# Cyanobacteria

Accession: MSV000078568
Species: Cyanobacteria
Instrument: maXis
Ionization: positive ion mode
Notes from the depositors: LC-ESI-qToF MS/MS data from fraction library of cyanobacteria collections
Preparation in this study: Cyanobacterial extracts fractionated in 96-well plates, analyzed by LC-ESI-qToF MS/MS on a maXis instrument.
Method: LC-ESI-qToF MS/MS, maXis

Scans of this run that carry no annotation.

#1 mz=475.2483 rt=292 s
M/Z = 101.0564,123.0435,143.0895,152.0766,194.1008,200.0913,214.1095,255.1249,263.1633,287.1626,309.0729,309.1989,400.2286,400.2605,445.2968,473.3434,473.7246,475.2480
Height = 0.06,0.06,0.06,0.05,0.05,0.05,0.05,0.06,0.06,0.10,0.06,0.05,0.06,0.09,0.06,0.46,0.06,1.00

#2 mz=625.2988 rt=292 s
M/Z = 247.1298,270.3130,271.3157,273.1440,436.1881,448.2163,494.1793,494.2322,503.1917,538.2127,565.2735,566.2690,567.2542,568.2526,580.2573,621.4358,623.3586,625.2955
Height = 0.12,0.59,0.20,0.13,0.13,0.12,0.13,0.14,0.12,0.21,0.14,0.13,0.26,0.27,0.18,0.12,0.12,1.00

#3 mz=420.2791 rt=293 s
M/Z = 105.0689,128.0665,137.0582,140.1417,142.0576,149.1261,155.0661,156.0317,209.1095,293.1394,329.1662,330.1794,333.1675,363.2491,400.2539,417.2598,418.2616,420.2797
Height = 0.08,0.07,0.06,0.07,0.08,0.08,0.07,0.09,0.06,0.10,0.11,0.07,0.08,0.07,0.08,0.67,0.36,1.00

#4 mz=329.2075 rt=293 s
M/Z = 91.0533,116.0609,119.0845,125.1341,157.0988,167.1078,170.1030,189.0924,227.1781,231.1732,239.1726,247.1485,251.1949,286.1549,312.3037,327.1939,327.2477,329.2072
Height = 0.06,0.06,0.06,0.09,0.06,0.06,0.08,0.06,0.06,0.06,0.06,0.06,0.06,0.06,0.07,0.22,0.09,1.00

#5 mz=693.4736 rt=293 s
M/Z = 125.0606,198.1618,207.1455,219.1360,284.3271,319.2106,319.2355,329.2131,341.1999,341.2583,357.2444,373.2409,389.2995,399.2474,401.2085,402.2656,691.4160,693.4756
Height = 0.05,0.05,0.05,0.05,0.13,0.05,0.07,0.05,0.05,0.05,0.07,0.08,0.05,0.13,0.05,0.05,0.05,1.00

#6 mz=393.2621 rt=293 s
M/Z = 109.0661,149.0966,151.1110,165.0908,167.0702,177.0938,217.1147,263.1286,299.2021,305.2105,315.1912,316.2018,317.2131,333.2064,359.2551,375.2465,391.2411,393.2563
Height = 0.36,0.43,0.36,0.47,0.37,0.38,0.36,0.40,0.54,0.45,0.65,0.80,0.47,0.59,0.36,0.45,0.57,1.00

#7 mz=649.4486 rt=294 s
M/Z = 199.0678,233.1125,237.1045,254.1022,263.0876,270.3164,287.3243,291.1322,345.1649,350.2370,375.2487,381.2002,402.2617,519.2435,607.3630,647.3863,647.4205,649.4479
Height = 0.05,0.09,0.06,0.06,0.04,0.17,0.04,0.04,0.12,0.05,0.04,0.04,0.04,0.04,0.05,0.07,0.06,1.00

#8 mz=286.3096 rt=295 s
M/Z = 91.0532,139.1187,142.0804,143.0880,145.0982,163.1463,169.1414,180.0913,185.1503,209.1930,227.1511,245.1470,247.1622,284.1049,284.2269,284.2920,284.3304,286.3091
Height = 0.02,0.04,0.03,0.03,0.03,0.03,0.04,0.02,0.03,0.03,0.03,0.04,0.03,0.03,0.03,0.05,0.45,1.00

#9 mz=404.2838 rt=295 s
M/Z = 105.0679,139.1069,149.0945,159.1243,202.1206,208.0977,213.0478,243.1132,281.1371,327.1032,359.2129,360.2194,361.2354,401.0571,401.2170,401.2639,402.2688,404.2849
Height = 0.03,0.03,0.03,0.04,0.03,0.03,0.03,0.03,0.03,0.03,0.05,0.04,0.06,0.03,0.08,0.91,1.00,0.47

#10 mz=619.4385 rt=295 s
M/Z = 226.9490,270.3177,284.3263,288.1631,347.1672,349.1801,349.2358,356.2295,399.2456,473.2264,535.2659,545.2391,561.2483,562.2512,563.2591,617.3717,617.4195,619.4370
Height = 0.07,0.05,0.05,0.07,0.05,0.08,0.05,0.05,0.06,0.06,0.06,0.06,0.52,0.12,0.09,0.06,0.08,1.00

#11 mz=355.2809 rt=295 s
M/Z = 135.1182,145.0685,153.1682,155.0856,157.1022,187.1516,195.1337,197.1517,215.1679,252.2085,263.1675,295.1874,315.2352,336.0875,338.3745,353.2096,353.2529,355.2816
Height = 0.02,0.02,0.02,0.02,0.02,0.02,0.03,0.02,0.02,0.02,0.03,0.02,0.02,0.02,0.03,0.04,0.03,1.00

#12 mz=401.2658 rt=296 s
M/Z = 359.2211,399.2504,399.3076,401.2672
Height = 0.01,0.23,0.50,1.00

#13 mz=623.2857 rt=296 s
M/Z = 459.2206,473.1936,473.2311,491.2444,517.2609,518.2618,533.2502,561.2475,562.2504,563.2609,564.2759,573.2314,573.2582,577.2770,619.4302,620.4390,621.4529,623.2847
Height = 0.07,0.08,0.08,0.07,0.11,0.10,0.14,0.76,0.30,0.20,0.12,0.08,0.07,0.07,0.12,0.29,0.16,1.00

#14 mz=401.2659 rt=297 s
M/Z = 359.2169,399.2502,399.3088,401.2672
Height = 0.02,0.21,0.87,1.00

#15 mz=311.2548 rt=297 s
M/Z = 117.0688,117.9447,133.1075,135.1058,142.0781,147.1159,152.0447,165.2018,207.1458,227.1123,249.1847,250.1769,251.1920,252.1993,292.1964,309.1276,309.2030,311.2556
Height = 0.02,0.02,0.02,0.02,0.02,0.02,0.03,0.02,0.02,0.02,0.14,0.02,0.04,0.02,0.02,0.05,0.06,1.00

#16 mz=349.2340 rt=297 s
M/Z = 179.1037,200.1759,206.1275,247.1286,248.1395,248.1760,249.1453,249.1774,250.1528,263.1635,264.1620,289.1775,307.1935,331.2266,332.2298,347.1973,347.2512,349.2333
Height = 0.11,0.07,0.15,0.13,0.13,0.31,0.36,0.07,0.15,0.07,0.09,0.24,0.10,0.12,0.10,1.00,0.07,0.32

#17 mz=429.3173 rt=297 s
M/Z = 181.0848,192.1091,193.0783,221.1167,232.1433,233.1149,247.1286,271.1656,272.1730,273.1481,312.2032,331.1862,353.2083,373.2287,381.2352,383.2583,384.2538,429.3178
Height = 0.05,0.04,0.07,0.06,0.07,0.05,0.05,0.04,0.05,0.06,0.07,0.08,0.07,0.05,0.04,0.07,0.04,1.00

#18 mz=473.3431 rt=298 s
M/Z = 127.0742,131.0808,175.1447,192.1124,221.1176,243.1320,253.1895,313.8747,341.1933,363.1752,400.2686,403.2797,431.1691,435.2180,443.3588,457.2861,471.3224,473.3427
Height = 0.04,0.04,0.04,0.04,0.04,0.04,0.04,0.04,0.04,0.04,0.04,0.04,0.04,0.05,0.04,0.05,0.05,1.00

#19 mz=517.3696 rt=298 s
M/Z = 123.0788,135.1197,139.0343,146.1197,182.1083,187.0674,220.8484,226.1236,273.1402,281.2107,297.2326,371.1418,381.1467,399.2511,471.3011,499.2985,515.3057,517.3675
Height = 0.09,0.08,0.08,0.11,0.09,0.11,0.10,0.08,0.08,0.11,0.09,0.10,0.11,0.08,0.13,0.11,0.10,1.00

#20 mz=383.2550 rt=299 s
M/Z = 125.1298,137.0618,139.0766,143.0930,157.1057,163.0957,167.1415,180.1076,193.0792,277.1783,303.2246,313.2159,321.2417,337.2380,341.2026,381.2401,381.2957,383.2567
Height = 0.01,0.01,0.01,0.01,0.01,0.01,0.01,0.01,0.01,0.04,0.01,0.01,0.01,0.02,0.02,0.03,0.01,1.00

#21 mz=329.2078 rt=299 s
M/Z = 121.0143,131.0832,142.0758,147.1158,167.0669,179.0834,183.0819,187.1110,258.8582,265.2437,269.1945,287.1831,289.1742,294.2551,303.1882,326.3710,327.1991,329.2067
Height = 0.26,0.27,0.31,0.29,0.31,0.26,0.30,0.34,0.32,0.28,0.26,0.38,0.53,0.28,0.31,0.25,0.55,1.00

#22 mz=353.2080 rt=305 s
M/Z = 116.1061,135.1221,149.1045,149.1337,161.1319,183.0874,191.0988,222.1490,225.1671,240.1745,265.2113,291.2211,293.2147,294.2184,309.1836,331.3065,351.2546,353.2124
Height = 0.17,0.14,0.21,0.15,0.14,0.16,0.18,0.14,0.17,0.15,0.17,0.19,0.28,0.16,0.15,0.18,0.15,1.00

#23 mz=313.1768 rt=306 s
M/Z = 86.0662,104.9896,117.0753,121.1085,133.0984,171.1198,183.1251,191.0731,191.1021,217.1199,256.1435,268.1528,271.1235,271.1642,274.1996,311.2093,311.2569,313.1785
Height = 0.05,0.05,0.06,0.04,0.04,0.05,0.04,0.04,0.04,0.04,0.05,0.07,0.04,0.06,0.04,0.07,1.00,0.33

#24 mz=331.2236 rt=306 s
M/Z = 128.0633,137.0934,157.0975,191.1427,209.1099,219.1394,227.1935,231.1343,233.1247,235.1396,241.1965,286.2126,289.1797,291.1531,328.2026,329.2141,329.2583,331.2250
Height = 0.04,0.04,0.04,0.04,0.04,0.05,0.04,0.07,0.05,0.04,0.04,0.05,0.09,0.04,0.04,0.09,0.05,1.00

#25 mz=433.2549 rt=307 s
M/Z = 181.0845,193.0828,193.1159,207.0997,221.1149,232.1419,233.1148,247.1290,261.1436,273.1479,287.1637,345.1665,346.1755,399.2534,430.2628,431.2446,431.2811,433.2558
Height = 0.21,0.62,0.19,0.22,0.20,0.33,0.80,0.37,0.22,0.28,0.41,0.82,0.22,0.27,0.19,0.32,0.22,1.00

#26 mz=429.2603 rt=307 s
M/Z = 109.1016,181.0822,220.1275,221.1098,231.1319,232.1458,233.1169,249.1523,261.1388,273.1484,313.1812,345.1685,381.2363,382.2575,383.2564,385.1984,399.2484,429.2594
Height = 0.17,0.16,0.17,0.14,0.17,0.18,0.31,0.18,0.14,0.16,0.17,0.38,0.28,0.21,0.39,0.31,0.28,1.00

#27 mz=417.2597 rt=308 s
M/Z = 192.1098,207.1003,222.1241,231.1338,232.1409,235.1264,277.1431,278.1409,309.1209,369.2820,370.2861,400.2582,401.2641,414.3282,415.2420,415.2777,415.3300,417.2606
Height = 0.45,0.17,0.18,0.16,0.23,0.19,0.33,0.22,0.24,0.22,0.16,0.34,0.33,0.20,0.80,0.46,0.28,1.00

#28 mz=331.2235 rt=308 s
M/Z = 121.0974,128.0609,131.1013,173.1276,177.0965,205.0798,209.1269,234.1211,239.1851,251.1951,253.2066,271.2052,272.2025,283.2066,289.1780,289.2203,329.2014,331.2253
Height = 0.07,0.07,0.07,0.08,0.08,0.07,0.07,0.07,0.07,0.07,0.07,0.18,0.07,0.07,0.12,0.11,0.11,1.00

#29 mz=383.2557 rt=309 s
M/Z = 339.1923,381.2414,383.2575
Height = 0.02,1.00,0.92

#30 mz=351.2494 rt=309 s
M/Z = 124.0500,149.0938,150.0978,207.1360,208.1410,209.1481,215.1801,223.1304,237.1458,248.1444,249.1467,251.1609,251.2022,277.1844,306.2474,333.2378,334.2526,351.2500
Height = 0.10,0.39,0.09,0.08,0.23,0.07,0.06,0.08,0.10,0.07,0.61,0.06,0.07,0.16,0.06,0.17,0.10,1.00

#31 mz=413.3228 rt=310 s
M/Z = 129.0519,166.1680,171.0731,175.1213,188.1417,201.0219,243.1076,261.1498,263.1413,276.2635,283.2140,307.1967,333.2402,335.2516,367.1922,373.1937,411.2469,413.3236
Height = 0.03,0.03,0.03,0.04,0.03,0.03,0.03,0.03,0.03,0.03,0.03,0.03,0.04,0.06,0.04,0.05,0.03,1.00

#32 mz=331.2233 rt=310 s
M/Z = 96.0426,105.0692,107.0823,109.1012,155.0736,155.1085,159.1222,173.1195,181.1215,187.1494,215.1666,219.1749,243.2162,251.1994,252.2014,329.2159,329.2436,331.2234
Height = 0.10,0.09,0.10,0.22,0.09,0.35,0.09,0.50,0.10,0.10,0.10,0.10,0.10,0.35,0.13,0.15,0.15,1.00

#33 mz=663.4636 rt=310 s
M/Z = 139.0768,208.1470,220.1454,247.1617,249.1504,284.3371,286.3102,334.2588,335.2567,336.2597,337.2618,351.2531,352.2563,359.2155,660.3834,661.3890,661.4910,663.4634
Height = 0.06,0.05,0.06,0.06,0.21,0.07,0.08,0.09,0.43,0.10,0.08,0.29,0.10,0.07,0.06,0.10,0.07,1.00

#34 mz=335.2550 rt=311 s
M/Z = 106.0713,107.0883,117.0685,131.0948,137.0576,145.1044,161.1320,177.1287,211.1817,229.1268,257.8412,275.2049,276.1995,277.1829,293.2113,333.2372,333.2708,335.2556
Height = 0.06,0.06,0.06,0.06,0.05,0.10,0.08,0.05,0.07,0.06,0.05,0.15,0.08,0.24,0.11,0.15,0.11,1.00

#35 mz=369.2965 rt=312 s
M/Z = 144.1067,153.1439,155.0636,159.1196,161.0991,167.0722,185.1290,201.1601,264.1301,277.1823,309.2155,324.3299,326.1687,352.3642,359.3399,367.2271,367.3331,369.2985
Height = 0.08,0.07,0.07,0.07,0.06,0.07,0.09,0.07,0.07,0.14,0.08,0.07,0.07,0.13,0.09,0.10,0.07,1.00

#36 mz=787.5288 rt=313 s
M/Z = 363.2155,379.1834,381.2356,386.2740,399.2451,401.2672,405.2614,406.2621,407.2685,408.2862,409.2722,411.3185,413.2328,413.2619,413.2936,418.2661,427.2475,721.9324
Height = 0.15,0.05,0.17,0.05,0.05,0.06,1.00,0.50,0.18,0.04,0.19,0.05,0.07,0.09,0.04,0.04,0.07,0.04

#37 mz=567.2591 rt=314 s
M/Z = 421.2041,435.2134,465.2336,476.2197,477.2247,480.2604,494.2596,495.2811,523.2320,523.2675,524.2742,525.2822,538.2622,539.2659,540.2593,549.2479,550.2526,567.2607
Height = 0.06,0.07,0.07,0.06,0.04,0.05,0.06,0.07,0.06,0.16,0.06,0.07,0.09,0.11,0.04,0.16,0.08,1.00

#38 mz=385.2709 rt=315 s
M/Z = 141.0740,157.0998,160.1176,231.8457,240.1989,277.1794,285.2160,306.2314,325.2164,330.3336,341.2394,343.2249,344.2572,381.2360,382.2457,383.2555,383.3124,385.2711
Height = 0.01,0.01,0.01,0.01,0.01,0.01,0.01,0.01,0.01,0.01,0.01,0.01,0.01,0.01,0.03,0.24,0.02,1.00

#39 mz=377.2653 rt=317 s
M/Z = 131.0847,147.1133,207.0961,207.1769,248.1724,249.1452,249.1761,250.1476,275.1595,277.1750,289.1746,290.1796,301.2156,359.2545,360.2669,361.2699,375.2495,377.2650
Height = 0.14,0.11,0.12,0.14,0.36,1.00,0.13,0.17,0.27,0.18,0.29,0.17,0.17,0.14,0.14,0.18,0.12,0.46

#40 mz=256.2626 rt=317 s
M/Z = 102.9157,102.9500,133.0616,135.1196,158.1568,175.1447,186.1022,188.9832,195.1397,195.1783,206.0958,212.1339,214.0135,217.0758,219.2105,220.2100,238.1490,256.2637
Height = 0.05,0.10,0.06,0.05,0.06,0.06,0.05,0.05,0.06,0.06,0.06,0.08,0.08,0.06,0.12,0.05,0.06,1.00

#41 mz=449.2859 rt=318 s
M/Z = 141.0221,175.1132,209.0610,223.1349,265.1827,301.1782,301.2231,321.2103,361.1983,383.2593,384.2739,385.2697,401.1774,431.3114,446.2825,447.2525,447.3052,449.2902
Height = 0.05,0.05,0.05,0.06,0.06,0.05,0.05,0.05,0.06,0.10,0.05,0.08,0.06,0.08,0.09,0.05,0.74,1.00

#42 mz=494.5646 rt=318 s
M/Z = 178.0568,217.0525,226.9450,250.1523,270.3172,271.3121,302.1495,309.1048,347.2271,355.0253,436.2926,449.2582,491.2814,491.3372,492.3012,492.4162,492.5520,494.5645
Height = 0.04,0.05,0.03,0.04,0.05,0.04,0.05,0.03,0.05,0.03,0.03,0.05,0.04,0.04,0.06,0.03,0.07,1.00

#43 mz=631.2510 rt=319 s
M/Z = 127.0830,226.9471,430.9059,499.2090,537.2258,538.2283,539.2378,554.2222,556.2413,565.4771,581.2012,582.2324,587.2656,613.2384,628.3997,629.2837,629.3982,631.2505
Height = 0.08,0.07,0.08,0.08,0.43,0.16,0.07,0.07,0.07,0.07,0.08,0.09,0.07,0.06,0.19,0.08,0.18,1.00

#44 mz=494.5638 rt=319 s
M/Z = 177.1228,181.0621,201.1257,207.1005,226.9621,242.2807,244.2938,294.2409,317.1799,319.2639,323.1877,346.2073,351.6575,455.3058,461.3178,491.2987,492.8835,494.5637
Height = 0.04,0.04,0.04,0.05,0.05,0.09,0.04,0.04,0.04,0.04,0.04,0.04,0.04,0.05,0.04,0.07,0.05,1.00

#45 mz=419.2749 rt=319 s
M/Z = 117.0773,249.0859,289.1422,294.1726,299.2361,300.1699,303.1914,304.1901,317.1680,345.1971,345.2599,351.2546,374.2369,379.1517,416.2681,417.2566,417.3000,419.2749
Height = 0.11,0.19,0.07,0.06,0.07,0.06,0.09,0.07,0.08,0.07,0.07,0.09,0.07,0.12,0.11,0.14,0.22,1.00

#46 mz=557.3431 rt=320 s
M/Z = 231.1365,271.1680,312.2054,313.1800,314.1786,353.2091,354.2085,381.2372,382.2419,383.2591,399.2534,441.2971,442.2867,511.3380,512.3406,554.2570,555.3559,557.3419
Height = 0.26,0.17,0.25,0.34,0.12,1.00,0.18,0.34,0.16,0.12,0.13,0.27,0.14,0.76,0.37,0.13,0.20,0.21

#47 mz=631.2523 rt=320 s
M/Z = 226.9492,249.1453,270.3140,430.9185,483.2406,537.2217,538.2308,555.2380,571.2194,581.2094,582.2267,587.2539,613.2523,614.2452,628.2827,628.3990,629.3879,631.2523
Height = 0.04,0.03,0.05,0.04,0.04,0.23,0.08,0.06,0.03,0.03,0.03,0.03,0.05,0.05,0.04,0.04,0.09,1.00

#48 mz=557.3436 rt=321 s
M/Z = 271.1752,272.1734,273.1442,312.2065,313.1769,314.1817,353.2071,354.2100,361.2303,381.2377,382.2463,383.2556,401.2593,441.2936,511.3378,512.3417,513.3444,557.3447
Height = 0.10,0.30,0.13,0.13,0.62,0.11,0.53,0.27,0.11,0.26,0.12,0.13,0.15,0.18,1.00,0.34,0.19,0.12

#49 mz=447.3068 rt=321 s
M/Z = 117.0728,183.2053,204.1144,233.1163,258.1247,269.1111,321.2404,330.8535,361.2416,362.2420,383.2556,385.2702,401.2507,429.2988,444.3336,445.2862,445.4641,447.3059
Height = 0.03,0.03,0.03,0.03,0.03,0.03,0.03,0.03,0.03,0.04,0.04,0.05,0.03,0.11,0.03,0.13,0.03,1.00

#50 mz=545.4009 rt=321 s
M/Z = 166.0985,179.0110,193.0171,193.0842,208.1089,231.1790,289.1294,305.1392,306.1487,399.2403,415.2701,451.3264,480.4795,487.3664,497.3225,542.3477,542.8423,545.4012
Height = 0.03,0.03,0.10,0.03,0.04,0.04,0.06,0.06,0.06,0.04,0.04,0.03,0.03,0.03,0.03,0.04,0.03,1.00

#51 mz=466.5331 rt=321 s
M/Z = 221.1164,222.1186,237.0717,249.1438,255.2326,273.1452,283.1727,301.1704,319.2636,332.8113,383.2423,385.2797,401.1538,401.2658,423.2454,451.2714,463.1660,466.5333
Height = 0.08,0.09,0.08,0.12,0.08,0.11,0.08,0.08,0.08,0.10,0.08,0.08,0.08,0.18,0.41,0.08,0.08,1.00

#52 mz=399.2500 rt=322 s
M/Z = 191.1050,192.0783,192.1139,193.0835,194.0942,232.1427,233.1140,233.1451,234.1127,234.1628,255.1776,272.1758,273.1458,275.1615,315.1848,383.2487,397.2779,399.2499
Height = 0.08,0.12,0.08,0.50,0.09,0.26,0.45,0.10,0.09,0.10,0.08,0.15,0.25,0.15,0.11,0.18,0.12,1.00

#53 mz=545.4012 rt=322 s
M/Z = 121.0316,143.1023,192.1094,193.0131,233.1136,249.1801,283.2634,289.1219,305.1374,306.1428,373.2071,410.2042,412.2505,414.2613,429.3026,497.3154,543.3672,545.4012
Height = 0.04,0.05,0.04,0.11,0.04,0.04,0.04,0.04,0.07,0.04,0.04,0.04,0.04,0.04,0.04,0.08,0.04,1.00

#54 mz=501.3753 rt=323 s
M/Z = 97.0631,158.9637,185.0230,213.1262,226.9528,234.1605,253.0309,263.1212,264.1521,267.2047,299.1948,303.2363,362.9304,367.1797,409.2172,440.2918,459.2597,501.3729
Height = 0.07,0.07,0.07,0.07,0.11,0.06,0.06,0.06,0.06,0.07,0.08,0.06,0.09,0.06,0.07,0.06,0.07,1.00

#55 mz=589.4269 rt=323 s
M/Z = 111.0831,140.0686,183.1193,202.0894,233.1109,327.2003,385.2743,411.3581,461.2269,487.2407,531.2377,532.2450,533.2578,543.3561,551.8165,555.3491,559.2295,589.4263
Height = 0.09,0.08,0.08,0.09,0.14,0.08,0.10,0.16,0.14,0.15,0.17,0.19,0.22,0.09,0.09,0.15,0.09,1.00

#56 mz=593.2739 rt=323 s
M/Z = 432.2271,460.2248,461.2357,462.2367,489.2685,491.2719,492.2457,506.2258,519.2423,531.2328,532.2422,533.2529,534.2523,535.2546,564.2344,565.2830,591.2592,593.2753
Height = 0.05,0.04,0.07,0.06,0.04,0.05,0.04,0.05,0.05,0.10,0.06,0.39,0.18,0.05,0.07,0.04,0.32,1.00

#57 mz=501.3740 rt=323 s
M/Z = 158.9645,181.0835,191.1065,221.1321,226.9516,227.9496,245.1188,310.0006,313.1730,357.2405,362.9296,399.2733,407.2868,431.7928,434.2860,458.4709,499.3289,501.3745
Height = 0.18,0.08,0.10,0.08,0.12,0.07,0.08,0.12,0.08,0.07,0.08,0.08,0.08,0.10,0.07,0.10,0.14,1.00

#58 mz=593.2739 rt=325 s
M/Z = 233.1169,312.1664,459.2851,460.2198,461.2350,463.2399,473.2318,488.2578,505.2219,506.3088,532.2463,533.2532,534.2599,535.2694,561.2511,576.2682,591.2579,593.2745
Height = 0.04,0.05,0.05,0.08,0.12,0.05,0.05,0.10,0.07,0.05,0.08,0.27,0.12,0.05,0.06,0.06,0.21,1.00

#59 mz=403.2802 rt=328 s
M/Z = 180.1159,193.0845,223.1293,233.1170,234.1198,234.1577,235.1298,236.1378,274.1488,274.1903,275.1623,276.1666,313.1788,315.1905,383.2549,385.2666,401.2680,403.2814
Height = 0.12,0.46,0.16,0.29,0.15,0.43,0.91,0.21,0.14,0.42,0.63,0.13,0.13,0.16,0.16,0.26,0.55,1.00

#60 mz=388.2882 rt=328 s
M/Z = 166.0808,176.9804,195.0814,205.1573,229.1268,233.1178,235.1490,239.1395,248.1797,287.2106,289.2311,295.3148,302.2226,309.2242,317.2049,385.2700,386.2789,388.2905
Height = 0.07,0.07,0.07,0.07,0.07,0.07,0.08,0.07,0.09,0.09,0.07,0.07,0.09,0.08,0.07,0.27,0.76,1.00

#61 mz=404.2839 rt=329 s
M/Z = 173.1354,193.0810,231.1431,232.1458,233.1184,233.1513,234.1566,235.1311,236.1339,274.1916,275.1613,305.2495,315.1930,347.2609,385.2708,386.2679,402.2713,404.2869
Height = 0.08,0.14,0.08,0.09,0.11,0.09,0.22,1.00,0.17,0.23,0.54,0.09,0.17,0.13,0.14,0.12,0.20,0.10

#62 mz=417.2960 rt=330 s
M/Z = 119.0843,233.1099,239.1389,239.1666,248.1189,255.1695,271.1691,289.1221,291.1698,315.1947,369.2538,381.3098,414.3257,414.3669,415.2461,415.2798,415.3216,417.2953
Height = 0.05,0.04,0.05,0.04,0.05,0.04,0.04,0.06,0.05,0.04,0.05,0.05,0.12,0.05,0.18,0.13,0.09,1.00

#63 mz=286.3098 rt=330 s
M/Z = 95.0890,96.0229,133.0317,143.0833,145.0997,178.1655,183.0010,183.1168,187.9967,218.7975,241.0911,243.1723,246.1203,269.3075,284.2124,284.2980,284.3293,286.3092
Height = 0.10,0.09,0.07,0.06,0.07,0.05,0.06,0.06,0.06,0.08,0.08,0.07,0.06,0.07,0.08,0.12,0.22,1.00

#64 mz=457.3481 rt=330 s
M/Z = 133.0616,141.0244,178.0938,220.1745,229.0841,231.1341,263.1343,301.1848,313.1785,326.2401,328.2383,359.2600,379.2821,387.2891,388.2959,454.4955,455.2873,457.3511
Height = 0.07,0.07,0.06,0.08,0.07,0.07,0.06,0.07,0.18,0.06,0.07,0.07,0.08,0.15,0.18,0.06,0.10,1.00

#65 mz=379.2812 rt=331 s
M/Z = 148.0853,149.0951,165.0867,179.1062,207.1375,233.1142,236.1740,237.1820,249.1471,250.1490,251.1590,265.1795,276.1704,277.1781,278.1808,361.2710,362.2764,379.2818
Height = 0.06,0.14,0.06,0.05,0.11,0.05,0.22,0.09,0.06,0.06,0.09,0.07,0.08,0.83,0.14,0.24,0.06,1.00

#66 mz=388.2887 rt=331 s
M/Z = 110.0912,119.0900,158.0642,183.1141,192.1151,199.0090,215.1330,223.1347,248.1823,276.2035,313.3264,331.2416,338.3757,347.2676,355.1937,385.2689,386.2719,388.2896
Height = 0.07,0.09,0.07,0.08,0.06,0.08,0.06,0.08,0.08,0.07,0.09,0.08,0.07,0.07,0.07,0.36,0.45,1.00

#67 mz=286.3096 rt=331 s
M/Z = 102.8611,105.0731,107.9714,117.0946,123.0788,169.1959,173.1250,186.1973,192.9519,207.0970,210.1153,212.1976,243.2468,268.2536,284.3003,284.3391,286.3103
Height = 0.07,0.07,0.05,0.07,0.06,0.08,0.05,0.05,0.05,0.08,0.05,0.05,0.06,0.05,0.11,0.18,1.00

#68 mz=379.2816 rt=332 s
M/Z = 149.0920,151.0757,177.1246,207.1353,208.1423,223.1290,236.1737,237.1487,249.1456,263.1635,265.1769,276.1700,277.1776,278.1799,337.2328,361.2699,377.2790,379.2809
Height = 0.06,0.04,0.14,0.05,0.16,0.05,0.07,0.04,0.07,0.06,0.06,0.05,0.64,0.12,0.03,0.16,0.05,1.00

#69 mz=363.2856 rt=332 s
M/Z = 107.0902,143.0751,164.1471,175.1184,175.1474,177.0854,189.1633,201.1289,226.9535,241.1881,255.2174,283.2044,301.2155,303.0877,303.2246,319.2225,361.2691,363.2860
Height = 0.05,0.05,0.05,0.05,0.05,0.07,0.11,0.07,0.07,0.05,0.07,0.07,0.08,0.05,0.09,0.11,0.24,1.00

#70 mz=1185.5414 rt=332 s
M/Z = 226.9533,233.1569,321.1342,361.2776,548.1674,569.3704,583.2213,586.5665,591.2725,593.2764,594.2789,595.2827,596.2880,616.2893,722.4614,742.1898,944.4079,1000.0623
Height = 0.04,0.03,0.04,0.03,0.03,0.03,0.04,0.03,0.03,1.00,0.33,0.13,0.04,0.04,0.04,0.03,0.03,0.03

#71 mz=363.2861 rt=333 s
M/Z = 107.0530,124.1544,157.0982,158.9634,175.1501,193.1235,205.1615,207.1374,226.9526,265.2049,283.2070,285.2202,301.2173,303.2331,322.2695,361.2689,361.3555,363.2869
Height = 0.05,0.04,0.09,0.07,0.04,0.04,0.10,0.05,0.14,0.05,0.06,0.11,0.08,0.11,0.05,0.31,0.05,1.00

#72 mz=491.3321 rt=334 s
M/Z = 113.0935,153.0971,185.0531,221.1208,269.2131,270.3180,289.2206,295.3145,320.1970,331.1478,377.2598,378.3042,379.2804,488.3649,489.3210,489.3593,489.8236,491.3344
Height = 0.17,0.25,0.21,0.20,0.19,0.32,0.22,0.20,0.21,0.18,0.18,0.20,0.20,0.17,0.30,0.19,0.44,1.00

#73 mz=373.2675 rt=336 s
M/Z = 119.0855,133.1029,204.0920,215.1009,225.1609,227.1813,244.2132,245.2356,247.1264,248.1259,269.2259,276.1572,303.2143,310.3129,358.0464,371.1667,371.2529,373.2694
Height = 0.06,0.12,0.06,0.06,0.07,0.06,0.06,0.06,0.08,0.07,0.07,0.07,0.07,0.07,0.07,0.16,0.12,1.00

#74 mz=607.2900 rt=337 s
M/Z = 447.2176,460.2245,461.2287,462.2448,478.2265,519.2332,531.2343,533.2552,534.2555,535.2692,547.2625,550.2543,569.3798,570.3814,578.2482,605.2798,605.4448,607.2907
Height = 0.05,0.04,0.07,0.04,0.04,0.05,0.06,0.23,0.06,0.13,0.07,0.19,0.14,0.05,0.05,0.04,0.05,1.00
